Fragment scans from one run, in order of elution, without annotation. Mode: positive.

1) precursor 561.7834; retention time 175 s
peak_mz | 86.0953 | 120.0807 | 136.0768 | 137.0811 | 155.0808 | 215.1384 | 217.1341 | 218.1369 | 229.1601 | 230.1155 | 235.1451 | 236.1482 | 242.1559 | 245.1319 | 263.1377 | 430.7177 | 431.2180 | 520.2658
I(rel) | 56 | 152 | 999 | 102 | 88 | 53 | 524 | 74 | 64 | 220 | 732 | 168 | 47 | 261 | 147 | 200 | 190 | 49

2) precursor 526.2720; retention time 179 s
peak_mz | 183.1517 | 216.1237 | 217.1334 | 229.1562 | 230.1597 | 245.1306 | 286.1779 | 302.1503 | 313.1566 | 341.1527 | 342.1529 | 343.1663 | 361.1780 | 371.1612 | 379.1888 | 383.2303 | 389.1713 | 399.2029
I(rel) | 107 | 113 | 109 | 999 | 142 | 227 | 120 | 99 | 154 | 223 | 100 | 291 | 159 | 318 | 105 | 126 | 147 | 262

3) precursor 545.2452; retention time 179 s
peak_mz | 86.0981 | 263.1405 | 264.1416 | 296.1973 | 360.1964 | 407.6869 | 412.6748 | 428.6872 | 446.6829 | 461.6863 | 464.2176 | 464.7253 | 470.2214 | 485.2291 | 485.7231 | 503.7267 | 527.2349 | 527.7288
I(rel) | 389 | 999 | 355 | 445 | 774 | 353 | 367 | 414 | 315 | 839 | 523 | 387 | 339 | 481 | 486 | 373 | 462 | 430

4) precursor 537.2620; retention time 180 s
peak_mz | 127.0877 | 136.0786 | 150.0942 | 180.1031 | 182.1174 | 214.0877 | 216.1298 | 263.1378 | 313.1563 | 314.1557 | 315.1683 | 341.1559 | 361.1783 | 439.2015 | 495.2487 | 495.7447 | 510.2426 | 537.2587
I(rel) | 248 | 312 | 499 | 276 | 187 | 205 | 244 | 230 | 999 | 264 | 192 | 188 | 377 | 208 | 317 | 256 | 238 | 209

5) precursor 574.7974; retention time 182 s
peak_mz | 86.0959 | 110.0719 | 116.0716 | 120.0842 | 183.1497 | 187.1093 | 211.1427 | 245.1294 | 325.1534 | 337.2254 | 341.1502 | 342.1817 | 343.1656 | 353.1551 | 361.1788 | 365.2166 | 371.1606 | 399.2061
I(rel) | 205 | 114 | 999 | 273 | 348 | 145 | 137 | 214 | 129 | 260 | 203 | 150 | 180 | 143 | 106 | 208 | 246 | 540

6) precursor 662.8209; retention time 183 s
peak_mz | 201.1239 | 216.1240 | 229.1548 | 244.1272 | 315.1434 | 411.1198 | 482.7322 | 532.2706 | 553.2678 | 581.7972 | 582.2921 | 586.2705 | 603.3018 | 635.8063 | 636.3104 | 644.7983 | 645.3041 | 662.8173
I(rel) | 380 | 405 | 830 | 999 | 697 | 376 | 545 | 805 | 482 | 904 | 429 | 524 | 447 | 749 | 598 | 844 | 788 | 401

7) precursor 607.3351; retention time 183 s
peak_mz | 86.0968 | 136.0752 | 155.0821 | 183.1517 | 185.1656 | 213.0888 | 213.1614 | 217.1326 | 230.1148 | 231.1182 | 240.1734 | 252.1346 | 337.2236 | 338.2308 | 365.2171 | 399.2044 | 408.1965 | 594.3262
I(rel) | 71 | 166 | 67 | 189 | 132 | 189 | 171 | 98 | 999 | 104 | 66 | 120 | 246 | 110 | 161 | 75 | 51 | 52

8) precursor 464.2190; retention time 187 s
peak_mz | 86.0979 | 120.0793 | 136.0766 | 169.1298 | 235.1441 | 336.1446 | 345.1549 | 348.8816 | 350.1317 | 358.1422 | 369.1808 | 407.6761 | 408.1799 | 408.6774 | 410.1634 | 421.1787 | 456.1978 | 464.2161
I(rel) | 238 | 52 | 206 | 46 | 56 | 93 | 82 | 44 | 46 | 144 | 57 | 999 | 543 | 350 | 46 | 46 | 48 | 358

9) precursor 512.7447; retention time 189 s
peak_mz | 86.0979 | 121.0849 | 127.0892 | 143.1246 | 199.1095 | 201.0174 | 205.0963 | 216.1396 | 229.1534 | 245.1148 | 246.1250 | 391.6991 | 407.6798 | 417.2725 | 441.2164 | 441.7155 | 464.2207 | 512.7449
I(rel) | 174 | 127 | 134 | 159 | 196 | 155 | 142 | 136 | 134 | 228 | 151 | 146 | 142 | 140 | 999 | 536 | 166 | 347

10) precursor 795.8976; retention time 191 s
peak_mz | 86.0961 | 115.0896 | 129.1028 | 133.0610 | 230.1141 | 245.1117 | 266.1524 | 340.6935 | 374.1583 | 538.5887 | 546.7889 | 549.3196 | 665.3360 | 725.0287 | 732.3061 | 777.7780 | 787.9133 | 795.9022
I(rel) | 288 | 226 | 245 | 189 | 283 | 330 | 160 | 160 | 177 | 184 | 219 | 165 | 170 | 181 | 170 | 191 | 184 | 999

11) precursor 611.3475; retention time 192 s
peak_mz | 86.0977 | 101.0721 | 120.0825 | 148.0617 | 197.1295 | 227.1038 | 229.1591 | 245.1143 | 246.1182 | 296.1980 | 342.1816 | 395.2701 | 427.2780 | 455.2709 | 456.2701 | 472.2913 | 583.3274 | 584.3337
I(rel) | 61 | 87 | 62 | 88 | 163 | 63 | 100 | 999 | 218 | 192 | 120 | 88 | 71 | 163 | 76 | 72 | 169 | 122

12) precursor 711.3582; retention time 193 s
peak_mz | 86.0978 | 129.1024 | 189.0881 | 229.1562 | 268.1654 | 323.1710 | 331.1642 | 374.2029 | 385.7076 | 428.2173 | 429.2119 | 489.2453 | 526.2688 | 599.3098 | 605.3962 | 606.2940 | 609.3561 | 673.3431
I(rel) | 294 | 214 | 336 | 273 | 216 | 310 | 315 | 228 | 242 | 999 | 313 | 216 | 207 | 200 | 195 | 249 | 214 | 240

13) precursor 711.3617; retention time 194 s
peak_mz | 116.0719 | 120.0802 | 212.1369 | 323.1774 | 331.1599 | 341.1814 | 385.6953 | 411.1860 | 428.2121 | 429.2182 | 526.2576 | 589.3492 | 599.3199 | 600.3177 | 617.3291 | 688.3972 | 698.3812 | 706.3212
I(rel) | 146 | 143 | 128 | 133 | 369 | 207 | 165 | 200 | 999 | 218 | 209 | 180 | 244 | 175 | 148 | 148 | 227 | 236

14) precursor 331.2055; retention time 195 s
peak_mz | 93.0749 | 116.0530 | 131.0018 | 183.1527 | 187.0087 | 188.0742 | 210.1867 | 210.9113 | 219.0112 | 251.1471 | 268.1720 | 269.1794 | 286.1862 | 289.2253 | 314.1727 | 319.1560 | 321.0932 | 331.2086
I(rel) | 133 | 158 | 217 | 140 | 149 | 149 | 999 | 147 | 205 | 254 | 557 | 163 | 203 | 130 | 140 | 149 | 168 | 205

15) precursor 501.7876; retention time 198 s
peak_mz | 86.0985 | 127.0852 | 131.0103 | 136.0748 | 153.0864 | 155.0843 | 185.1692 | 186.1651 | 213.1615 | 217.1363 | 229.1552 | 245.1269 | 262.1326 | 286.1751 | 287.1763 | 360.1878 | 383.2310 | 399.2002
I(rel) | 238 | 203 | 114 | 348 | 125 | 146 | 354 | 138 | 144 | 249 | 999 | 394 | 118 | 326 | 140 | 125 | 730 | 197

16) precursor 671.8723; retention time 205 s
peak_mz | 86.0974 | 169.1335 | 170.1387 | 197.1279 | 198.1326 | 229.1535 | 296.1967 | 296.2854 | 344.1901 | 367.2774 | 393.2468 | 395.2690 | 455.2164 | 474.7407 | 475.2420 | 531.5583 | 622.0253 | 671.8746
I(rel) | 212 | 677 | 116 | 833 | 172 | 204 | 999 | 102 | 135 | 124 | 115 | 225 | 105 | 100 | 245 | 99 | 108 | 502

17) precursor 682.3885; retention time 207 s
peak_mz | 86.0993 | 169.0974 | 171.1501 | 173.1298 | 197.1290 | 198.1294 | 215.1408 | 226.1157 | 263.1429 | 296.1968 | 360.1906 | 361.1933 | 453.2454 | 540.2781 | 635.3443 | 638.3506 | 653.3686 | 680.3568
I(rel) | 172 | 135 | 95 | 122 | 228 | 97 | 80 | 106 | 429 | 86 | 999 | 185 | 151 | 128 | 114 | 93 | 117 | 79

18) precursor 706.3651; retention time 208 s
peak_mz | 86.0956 | 183.1554 | 230.1171 | 266.1505 | 284.1611 | 302.1428 | 337.2263 | 365.2154 | 383.2314 | 411.2202 | 412.2246 | 545.8187 | 574.2940 | 581.3369 | 594.3275 | 609.3404 | 644.0059 | 703.3743
I(rel) | 258 | 153 | 999 | 155 | 127 | 131 | 195 | 367 | 386 | 454 | 156 | 136 | 398 | 116 | 190 | 241 | 771 | 126

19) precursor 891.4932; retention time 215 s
peak_mz | 211.1434 | 252.9144 | 360.1917 | 361.1921 | 383.2207 | 459.2598 | 461.2687 | 509.2941 | 569.3143 | 573.2703 | 595.3212 | 622.0381 | 640.3606 | 724.8698 | 764.3738 | 765.2840 | 882.7445 | 889.4647
I(rel) | 88 | 78 | 999 | 122 | 92 | 84 | 76 | 83 | 77 | 87 | 81 | 85 | 73 | 81 | 77 | 81 | 84 | 78

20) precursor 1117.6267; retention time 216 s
peak_mz | 227.0961 | 344.1812 | 345.1811 | 455.2622 | 472.2367 | 474.2567 | 561.7397 | 583.3350 | 591.3356 | 636.2753 | 781.4861 | 926.4938 | 927.4875 | 927.5131 | 998.0417 | 1011.9632 | 1026.5895 | 1115.0978
I(rel) | 129 | 999 | 242 | 121 | 227 | 119 | 133 | 248 | 135 | 131 | 129 | 612 | 215 | 264 | 123 | 113 | 102 | 108

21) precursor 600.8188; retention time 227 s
peak_mz | 86.0995 | 127.0846 | 155.0834 | 185.1582 | 211.1376 | 229.1500 | 263.0836 | 286.1718 | 326.1931 | 383.2307 | 395.6980 | 399.1999 | 411.2191 | 412.1846 | 418.7478 | 493.0860 | 539.6709 | 574.2874
I(rel) | 414 | 155 | 215 | 166 | 155 | 168 | 132 | 174 | 188 | 999 | 132 | 177 | 179 | 177 | 132 | 144 | 166 | 132

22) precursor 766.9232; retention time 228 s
peak_mz | 169.1334 | 199.1080 | 217.1334 | 227.1033 | 344.1838 | 345.1819 | 381.2156 | 382.2109 | 409.2084 | 455.2765 | 462.7341 | 508.2699 | 552.2016 | 583.3231 | 607.3491 | 698.9603 | 752.3527 | 764.8650
I(rel) | 124 | 145 | 117 | 371 | 999 | 147 | 130 | 213 | 581 | 233 | 130 | 437 | 126 | 329 | 218 | 111 | 113 | 124

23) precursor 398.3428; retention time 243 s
peak_mz | 100.9948 | 111.0968 | 115.9592 | 131.0008 | 148.9056 | 165.0441 | 167.0187 | 198.0832 | 224.9263 | 232.9611 | 240.9552 | 253.0834 | 265.9838 | 275.0912 | 284.9534 | 308.9000 | 395.9851 | 398.3443
I(rel) | 96 | 81 | 110 | 222 | 87 | 110 | 90 | 87 | 85 | 98 | 92 | 100 | 85 | 94 | 81 | 87 | 94 | 999

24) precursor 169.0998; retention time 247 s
peak_mz | 84.9607 | 85.9643 | 96.0814 | 98.0616 | 102.9699 | 121.0916 | 122.0895 | 133.9795 | 137.0707 | 139.1276 | 140.9602 | 148.0194 | 167.0382
I(rel) | 999 | 99 | 77 | 86 | 75 | 113 | 108 | 71 | 75 | 80 | 80 | 119 | 77

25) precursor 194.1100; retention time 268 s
peak_mz | 77.0195 | 83.9302 | 90.9788 | 95.0513 | 98.0605 | 103.0564 | 107.0492 | 108.9552 | 130.9346 | 132.9116 | 135.0448 | 136.0484 | 137.0486 | 191.1578
I(rel) | 63 | 106 | 57 | 43 | 156 | 102 | 928 | 69 | 61 | 45 | 999 | 116 | 126 | 75

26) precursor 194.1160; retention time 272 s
peak_mz | 79.0561 | 94.9485 | 98.0605 | 101.0166 | 105.0681 | 107.0509 | 120.9808 | 135.0453 | 136.0473 | 137.0528 | 137.1516 | 145.0358 | 147.0813 | 164.0224 | 168.9484 | 183.0494 | 186.9330
I(rel) | 106 | 55 | 121 | 82 | 158 | 592 | 106 | 999 | 66 | 107 | 43 | 51 | 70 | 65 | 59 | 74 | 90

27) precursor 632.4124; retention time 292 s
peak_mz | 337.2523 | 355.2642 | 356.2677 | 373.2749 | 374.2794 | 431.2777 | 447.2429 | 448.2439 | 465.2528 | 466.2572 | 483.2647
I(rel) | 46 | 999 | 294 | 190 | 45 | 85 | 160 | 48 | 213 | 65 | 60

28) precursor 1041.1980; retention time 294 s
peak_mz | 355.2648 | 356.2689 | 373.2753 | 374.2767 | 623.4097 | 623.9093 | 624.4131 | 632.4128 | 632.9152 | 633.4144 | 633.9236 | 799.5734 | 800.5739 | 817.5858 | 818.5853 | 855.5291 | 856.5297 | 857.5347
I(rel) | 445 | 115 | 848 | 231 | 166 | 124 | 79 | 999 | 708 | 374 | 123 | 73 | 75 | 205 | 92 | 798 | 489 | 139

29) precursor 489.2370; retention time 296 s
peak_mz | 80.9481 | 185.1342 | 213.0004 | 323.1260 | 355.2644 | 411.2043 | 429.2350 | 430.2289 | 431.2765 | 432.2838 | 447.2401 | 447.7447 | 448.2288 | 453.2574 | 456.2429 | 456.7426 | 465.2489 | 466.2511
I(rel) | 193 | 93 | 79 | 90 | 308 | 102 | 410 | 133 | 530 | 274 | 752 | 82 | 152 | 396 | 90 | 130 | 999 | 156

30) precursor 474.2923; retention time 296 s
peak_mz | 129.1040 | 355.2654 | 356.2697 | 373.2744 | 417.2395 | 419.2625 | 431.2774 | 432.2837 | 433.2898 | 447.2420 | 448.2550 | 449.2959 | 465.2591 | 466.2585
I(rel) | 42 | 653 | 158 | 41 | 58 | 43 | 999 | 284 | 59 | 402 | 70 | 88 | 441 | 156

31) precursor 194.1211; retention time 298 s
peak_mz | 99.9873 | 105.0718 | 107.0493 | 108.0518 | 116.9744 | 126.0004 | 134.0750 | 135.0440 | 136.0467 | 140.9515 | 154.0710 | 167.0870 | 174.9763 | 179.0986
I(rel) | 63 | 61 | 742 | 112 | 40 | 66 | 61 | 999 | 79 | 58 | 51 | 55 | 66 | 54

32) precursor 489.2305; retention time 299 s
peak_mz | 80.9493 | 82.9453 | 245.1543 | 250.0255 | 255.2172 | 299.1396 | 318.8809 | 325.1505 | 343.1014 | 377.2412 | 411.2226 | 411.4190 | 431.2710 | 435.2599 | 447.2419 | 451.0803 | 453.2613 | 465.2518
I(rel) | 360 | 204 | 121 | 140 | 132 | 137 | 118 | 113 | 191 | 134 | 126 | 113 | 524 | 126 | 687 | 115 | 218 | 999

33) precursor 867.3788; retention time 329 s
peak_mz | 165.0774 | 251.1040 | 291.0811 | 354.4244 | 438.1983 | 438.7847 | 453.1665 | 453.6736 | 454.1674 | 455.1658 | 524.8015 | 574.7596 | 656.8608 | 680.0287 | 688.2886 | 700.8799
I(rel) | 40 | 54 | 42 | 54 | 41 | 41 | 999 | 53 | 144 | 175 | 64 | 52 | 41 | 47 | 51 | 44

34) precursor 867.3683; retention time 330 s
peak_mz | 330.9088 | 453.1659 | 454.1696 | 455.1719 | 456.1716 | 542.9075
I(rel) | 40 | 999 | 314 | 215 | 42 | 52

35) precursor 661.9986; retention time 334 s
peak_mz | 117.9952 | 200.9572 | 282.8872 | 298.9226 | 299.1591 | 398.8893 | 398.9971 | 404.7744 | 406.9175 | 437.1975 | 438.1947 | 452.9028 | 456.7327 | 466.8812 | 485.1746 | 540.7183 | 558.7640 | 606.1649
I(rel) | 104 | 88 | 160 | 83 | 88 | 95 | 90 | 92 | 92 | 999 | 248 | 83 | 83 | 99 | 86 | 97 | 101 | 144

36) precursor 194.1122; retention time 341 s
peak_mz | 82.9826 | 91.0574 | 107.0491 | 107.0889 | 107.9766 | 108.0538 | 127.0044 | 135.0455 | 160.0817
I(rel) | 73 | 89 | 694 | 105 | 65 | 102 | 54 | 999 | 51

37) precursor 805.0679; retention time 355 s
peak_mz | 415.2833 | 416.2870 | 433.2937
I(rel) | 999 | 223 | 159

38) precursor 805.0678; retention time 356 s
peak_mz | 415.2833 | 416.2868 | 433.2941
I(rel) | 999 | 215 | 160

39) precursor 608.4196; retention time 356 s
peak_mz | 357.2799 | 358.2831 | 431.2468 | 449.2592 | 450.2600 | 467.2703 | 468.2729
I(rel) | 999 | 280 | 146 | 211 | 60 | 113 | 44

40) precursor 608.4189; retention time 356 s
peak_mz | 357.2804 | 358.2847 | 431.2476 | 449.2577 | 450.2618 | 467.2683
I(rel) | 999 | 256 | 160 | 263 | 91 | 143

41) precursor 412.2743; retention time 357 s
peak_mz | 107.0875 | 121.1022 | 149.1347 | 161.1321 | 175.1491 | 201.1685 | 215.1794 | 221.1538 | 229.1976 | 243.2133 | 247.1713 | 261.1852 | 275.2032 | 321.2600 | 357.2799 | 358.2859 | 395.2199 | 397.2807
I(rel) | 69 | 61 | 74 | 56 | 118 | 66 | 96 | 94 | 53 | 83 | 96 | 71 | 65 | 63 | 999 | 260 | 78 | 61

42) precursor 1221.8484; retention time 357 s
peak_mz | 437.2658 | 438.2662 | 823.5383 | 824.5389 | 825.5459 | 826.5440 | 827.5367 | 829.5547 | 830.5578 | 831.5602
I(rel) | 532 | 173 | 87 | 192 | 184 | 69 | 57 | 999 | 495 | 122

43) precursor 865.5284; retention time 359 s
peak_mz | 80.9481 | 200.9611 | 306.1154 | 415.2798 | 416.2735 | 417.2883 | 437.2697 | 438.2755 | 439.2609 | 450.2646 | 453.2375 | 462.2475 | 473.1879 | 473.2382 | 474.2460 | 475.2454 | 752.1820 | 803.0673
I(rel) | 126 | 54 | 56 | 79 | 74 | 60 | 310 | 76 | 48 | 51 | 50 | 47 | 51 | 999 | 418 | 235 | 62 | 54

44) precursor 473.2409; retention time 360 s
peak_mz | 80.9480 | 82.9455 | 157.0274 | 226.0209 | 355.1927 | 355.2524 | 403.9940 | 413.2379 | 415.2799 | 416.2860 | 431.2529 | 432.2546 | 433.2851 | 437.2668 | 438.2670 | 449.2602 | 467.2714 | 473.2395
I(rel) | 999 | 201 | 92 | 99 | 86 | 88 | 97 | 260 | 520 | 171 | 599 | 201 | 97 | 295 | 102 | 353 | 150 | 139

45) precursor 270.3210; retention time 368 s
peak_mz | 82.9460 | 112.9901 | 133.0714 | 139.0784 | 148.0138 | 157.0180 | 157.0685 | 184.2050 | 186.2262 | 194.9894 | 196.1145 | 211.0945 | 254.2355 | 256.2611
I(rel) | 572 | 198 | 198 | 374 | 160 | 191 | 267 | 297 | 999 | 297 | 290 | 305 | 252 | 297

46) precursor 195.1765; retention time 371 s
peak_mz | 77.0385 | 93.0275 | 98.0615 | 102.9482 | 107.0510 | 108.0506 | 109.0604 | 135.0460 | 139.1113 | 174.9733 | 193.0907
I(rel) | 69 | 113 | 65 | 79 | 652 | 41 | 113 | 999 | 122 | 79 | 79

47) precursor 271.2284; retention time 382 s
peak_mz | 88.0772 | 97.0674 | 118.0914 | 162.1019 | 186.2231 | 191.1411 | 228.1500 | 229.2021 | 240.2346 | 254.1415 | 254.2521 | 255.2506
I(rel) | 701 | 701 | 999 | 850 | 595 | 914 | 723 | 999 | 978 | 956 | 680 | 489

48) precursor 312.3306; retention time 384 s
peak_mz | 91.9854 | 128.1074 | 135.1168 | 142.9364 | 205.1925 | 224.1144 | 229.1547 | 267.9344 | 293.2860 | 310.3317 | 312.3284
I(rel) | 149 | 120 | 105 | 92 | 72 | 55 | 103 | 53 | 134 | 75 | 999

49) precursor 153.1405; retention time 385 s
peak_mz | 95.0484 | 96.0803 | 97.0090 | 97.0831 | 109.0753 | 111.0937 | 125.1099 | 137.1072 | 138.0887 | 153.1402
I(rel) | 58 | 47 | 60 | 80 | 75 | 75 | 151 | 69 | 77 | 999

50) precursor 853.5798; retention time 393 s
peak_mz | 174.9562 | 200.9550 | 226.9541 | 264.9188 | 310.9309 | 311.0317 | 329.1229 | 362.8586 | 377.2455 | 378.9253 | 380.8311 | 426.2256 | 426.8329 | 437.2610 | 446.9071 | 720.9670 | 832.8436 | 853.5887
I(rel) | 256 | 169 | 162 | 89 | 270 | 111 | 157 | 89 | 87 | 372 | 193 | 89 | 99 | 97 | 205 | 125 | 92 | 999

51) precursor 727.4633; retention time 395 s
peak_mz | 90.9776 | 158.9632 | 200.9541 | 236.9577 | 252.8765 | 253.8795 | 262.9936 | 273.0238 | 292.8705 | 320.8634 | 321.8687 | 388.8527 | 439.3009 | 455.2070 | 477.0110 | 691.4416 | 724.3824 | 727.4593
I(rel) | 145 | 55 | 151 | 82 | 55 | 75 | 60 | 57 | 71 | 223 | 134 | 67 | 68 | 49 | 49 | 53 | 60 | 999

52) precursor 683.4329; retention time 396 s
peak_mz | 158.9572 | 210.9221 | 216.9232 | 242.9341 | 264.2673 | 301.1192 | 336.9198 | 341.2136 | 356.2868 | 384.9894 | 392.8351 | 430.8449 | 481.2081 | 482.2749 | 547.2349 | 571.9737 | 642.0978 | 683.4327
I(rel) | 41 | 38 | 49 | 39 | 38 | 61 | 42 | 43 | 54 | 43 | 54 | 42 | 40 | 43 | 62 | 49 | 51 | 999

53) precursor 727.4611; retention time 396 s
peak_mz | 158.9639 | 170.0900 | 225.0121 | 259.9294 | 274.1166 | 320.8634 | 385.2653 | 480.9281 | 586.1545 | 592.3243 | 614.0408 | 671.6142 | 678.8964 | 691.0146 | 692.4736 | 724.5023 | 725.3193 | 727.4586
I(rel) | 95 | 58 | 80 | 54 | 62 | 263 | 55 | 56 | 65 | 56 | 59 | 68 | 58 | 56 | 71 | 62 | 62 | 999

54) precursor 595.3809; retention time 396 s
peak_mz | 90.9784 | 94.0746 | 139.0856 | 200.9521 | 251.0384 | 252.8783 | 306.8319 | 312.3358 | 316.1848 | 320.8659 | 346.7852 | 357.0204 | 409.1004 | 554.1162 | 559.3628 | 592.3467 | 593.5726 | 595.3830
I(rel) | 87 | 39 | 47 | 118 | 43 | 126 | 53 | 45 | 37 | 66 | 44 | 39 | 38 | 44 | 49 | 65 | 47 | 999

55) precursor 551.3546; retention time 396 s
peak_mz | 105.0679 | 121.0665 | 128.9520 | 287.1501 | 288.1328 | 304.1180 | 315.1919 | 345.2498 | 362.8025 | 373.9807 | 378.1880 | 415.2846 | 416.2538 | 437.2534 | 445.3311 | 505.1361 | 520.3424 | 551.3531
I(rel) | 41 | 52 | 36 | 79 | 39 | 39 | 50 | 61 | 48 | 41 | 48 | 46 | 58 | 42 | 44 | 53 | 42 | 999

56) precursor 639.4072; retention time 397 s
peak_mz | 217.0474 | 226.9516 | 246.1924 | 252.8721 | 255.9825 | 304.1703 | 314.9214 | 326.9419 | 344.7997 | 349.2061 | 368.8789 | 390.8718 | 507.2680 | 603.4174 | 606.3869 | 621.1366 | 636.6061 | 639.4105
I(rel) | 63 | 214 | 54 | 60 | 55 | 65 | 60 | 72 | 52 | 65 | 51 | 51 | 55 | 156 | 75 | 64 | 54 | 999

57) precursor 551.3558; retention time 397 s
peak_mz | 139.0751 | 214.1138 | 219.1822 | 227.1233 | 271.1644 | 285.2574 | 325.2674 | 345.2386 | 353.0515 | 391.1849 | 463.2975 | 478.6759 | 481.2531 | 492.2916 | 495.2252 | 510.2882 | 549.2512 | 551.3564
I(rel) | 40 | 33 | 35 | 25 | 39 | 38 | 29 | 77 | 24 | 35 | 37 | 26 | 26 | 28 | 28 | 28 | 34 | 999

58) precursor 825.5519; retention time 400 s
peak_mz | 91.9843 | 158.9612 | 158.9758 | 200.9515 | 216.9430 | 226.9520 | 231.0337 | 352.9240 | 377.2486 | 378.9059 | 391.3061 | 468.2646 | 507.2499 | 626.9525 | 627.6549 | 661.3039 | 692.5148 | 825.5597
I(rel) | 79 | 101 | 134 | 169 | 83 | 215 | 107 | 202 | 81 | 114 | 83 | 99 | 88 | 85 | 96 | 99 | 105 | 999

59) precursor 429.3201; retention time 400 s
peak_mz | 90.9788 | 125.0025 | 147.0826 | 158.9663 | 176.9756 | 177.0343 | 187.1179 | 226.9534 | 261.1280 | 295.0251 | 325.1360 | 360.1619 | 385.2939 | 405.3245 | 429.3213
I(rel) | 180 | 48 | 69 | 525 | 54 | 57 | 39 | 148 | 105 | 45 | 45 | 49 | 48 | 51 | 999

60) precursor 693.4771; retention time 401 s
peak_mz | 80.9484 | 90.9789 | 99.8687 | 158.9678 | 204.0678 | 218.9221 | 226.9513 | 227.8833 | 252.8882 | 264.9329 | 289.2187 | 352.9104 | 354.1105 | 370.1790 | 472.8341 | 650.9492 | 690.4131 | 693.4764
I(rel) | 48 | 31 | 33 | 48 | 47 | 39 | 247 | 49 | 57 | 65 | 31 | 53 | 37 | 46 | 48 | 35 | 32 | 999

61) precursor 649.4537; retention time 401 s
peak_mz | 158.9710 | 164.9214 | 169.0027 | 174.9552 | 216.9458 | 242.9406 | 311.2233 | 320.8632 | 347.0869 | 377.2585 | 378.8564 | 388.7762 | 439.2755 | 497.3906 | 531.3618 | 563.2950 | 582.2974 | 649.4500
I(rel) | 47 | 33 | 37 | 42 | 36 | 44 | 34 | 104 | 36 | 35 | 50 | 47 | 47 | 35 | 37 | 34 | 50 | 999

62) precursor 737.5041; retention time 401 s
peak_mz | 90.9768 | 209.0755 | 226.9539 | 264.9309 | 292.9819 | 294.8653 | 317.1153 | 331.8930 | 358.8811 | 366.2131 | 400.8780 | 420.8185 | 442.2268 | 494.3686 | 581.2220 | 634.8445 | 691.6548 | 737.5040
I(rel) | 91 | 64 | 138 | 79 | 52 | 64 | 67 | 57 | 53 | 53 | 53 | 55 | 57 | 52 | 77 | 56 | 63 | 999

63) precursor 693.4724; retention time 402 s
peak_mz | 80.9455 | 90.9790 | 128.9538 | 158.9678 | 186.9965 | 211.0925 | 216.9273 | 226.9536 | 264.9395 | 318.0924 | 336.9136 | 343.2360 | 352.9070 | 395.0674 | 464.7045 | 622.9948 | 691.4601 | 693.4781
I(rel) | 84 | 111 | 107 | 170 | 84 | 88 | 129 | 121 | 92 | 102 | 88 | 94 | 88 | 84 | 86 | 88 | 133 | 999

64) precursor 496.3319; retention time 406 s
peak_mz | 83.0600 | 89.0539 | 90.9775 | 153.0602 | 158.9636 | 190.0146 | 226.8787 | 226.9478 | 243.9155 | 312.8194 | 399.2274 | 412.1155 | 437.2158 | 453.2499 | 493.1578 | 493.2741 | 494.2237 | 494.2755
I(rel) | 225 | 103 | 453 | 191 | 697 | 119 | 130 | 236 | 103 | 101 | 132 | 95 | 146 | 93 | 188 | 999 | 140 | 167

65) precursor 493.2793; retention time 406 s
peak_mz | 80.0499 | 95.0345 | 110.0730 | 155.0342 | 184.8840 | 185.8876 | 195.0213 | 252.8778 | 310.8289 | 338.8604 | 350.2718 | 407.2390 | 425.2082 | 437.2122 | 474.1966 | 490.4321 | 491.2887 | 493.2747
I(rel) | 77 | 63 | 69 | 97 | 75 | 67 | 77 | 75 | 71 | 67 | 79 | 61 | 89 | 103 | 77 | 65 | 89 | 999

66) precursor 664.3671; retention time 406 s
peak_mz | 97.1020 | 135.0064 | 158.9658 | 184.9852 | 200.9479 | 265.1102 | 269.0750 | 320.8653 | 377.2635 | 407.2366 | 414.7827 | 490.2291 | 495.2723 | 546.2954 | 608.2999 | 621.3643 | 646.3533 | 664.3660
I(rel) | 61 | 84 | 65 | 54 | 43 | 49 | 48 | 106 | 46 | 51 | 49 | 45 | 86 | 123 | 46 | 44 | 137 | 999

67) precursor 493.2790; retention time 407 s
peak_mz | 249.1491 | 250.8803 | 252.1268 | 253.8727 | 291.0120 | 331.1802 | 335.1433 | 346.7941 | 367.2998 | 377.2527 | 377.3177 | 420.2325 | 420.3217 | 437.2193 | 438.1894 | 454.2972 | 491.3015 | 493.2758
I(rel) | 82 | 75 | 93 | 88 | 97 | 93 | 73 | 77 | 71 | 77 | 101 | 82 | 79 | 157 | 71 | 75 | 108 | 999

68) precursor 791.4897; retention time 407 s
peak_mz | 128.9510 | 158.9625 | 184.0735 | 226.9476 | 310.9327 | 314.9715 | 318.8688 | 320.8612 | 346.7919 | 456.7811 | 472.0345 | 474.7939 | 508.9747 | 521.2545 | 727.4529 | 735.4148 | 789.5655 | 791.4879
I(rel) | 118 | 121 | 138 | 174 | 125 | 204 | 164 | 95 | 82 | 95 | 78 | 86 | 88 | 120 | 80 | 121 | 103 | 999

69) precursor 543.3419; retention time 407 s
peak_mz | 84.0932 | 135.0039 | 158.9664 | 200.9533 | 232.1274 | 267.1139 | 274.8797 | 277.2936 | 284.3036 | 294.8871 | 311.2966 | 320.8625 | 407.2430 | 408.2501 | 487.2831 | 488.2895 | 540.5343 | 543.3424
I(rel) | 56 | 61 | 103 | 390 | 67 | 46 | 42 | 48 | 91 | 58 | 93 | 61 | 999 | 217 | 51 | 51 | 87 | 682

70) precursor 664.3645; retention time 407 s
peak_mz | 90.9756 | 158.9647 | 200.9632 | 226.9555 | 252.8768 | 311.2700 | 311.2957 | 339.1187 | 391.1441 | 414.7761 | 546.3124 | 590.2841 | 646.3462 | 646.4197 | 647.3540 | 660.9211 | 662.4127 | 664.3680
I(rel) | 127 | 95 | 105 | 142 | 64 | 37 | 37 | 43 | 39 | 45 | 97 | 61 | 40 | 41 | 41 | 38 | 90 | 999

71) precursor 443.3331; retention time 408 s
peak_mz | 128.9556 | 141.0567 | 170.9681 | 184.8911 | 215.1462 | 230.0450 | 261.1297 | 276.2097 | 291.2039 | 313.0474 | 323.2471 | 342.2749 | 343.0075 | 395.3854 | 405.2080 | 426.2540 | 441.2475 | 443.3327
I(rel) | 100 | 33 | 36 | 61 | 49 | 28 | 69 | 29 | 44 | 40 | 29 | 33 | 44 | 46 | 29 | 33 | 28 | 999

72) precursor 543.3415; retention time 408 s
peak_mz | 200.9532 | 351.1766 | 407.2421 | 408.2442 | 476.2990 | 477.2994 | 543.3392
I(rel) | 157 | 41 | 999 | 281 | 245 | 61 | 519

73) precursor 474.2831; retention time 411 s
peak_mz | 90.9782 | 99.0448 | 103.0142 | 183.1103 | 200.9557 | 202.1222 | 227.0925 | 266.1835 | 268.9486 | 295.1548 | 418.2094 | 420.1760 | 420.2401 | 425.3274 | 471.3228 | 472.3378 | 472.3898 | 474.2846
I(rel) | 69 | 106 | 94 | 85 | 365 | 69 | 90 | 79 | 75 | 96 | 183 | 73 | 165 | 69 | 100 | 100 | 94 | 999

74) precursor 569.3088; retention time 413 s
peak_mz | 90.9763 | 158.9626 | 200.9557 | 226.8864 | 226.9539 | 283.3257 | 284.2912 | 311.2907 | 312.2974 | 325.1429 | 377.2501 | 495.1750 | 503.3270 | 513.2392 | 514.2438 | 526.3295 | 555.2523 | 569.3133
I(rel) | 217 | 311 | 64 | 116 | 603 | 70 | 89 | 76 | 55 | 53 | 55 | 63 | 51 | 99 | 53 | 95 | 73 | 999

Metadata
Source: Cutibacterium acnes
Instrument: maXis
Study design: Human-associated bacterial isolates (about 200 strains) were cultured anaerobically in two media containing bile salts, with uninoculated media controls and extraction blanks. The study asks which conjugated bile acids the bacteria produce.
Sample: strain: Propionibacterium acnes HL001PA1; material: bacterial culture; time: 72 h anaerobic incubation; medium: reinforced clostridial medium with bile salts; extract: methanol; method: polar C18 reverse phase, positive ESI, maXis Q-ToF
Study: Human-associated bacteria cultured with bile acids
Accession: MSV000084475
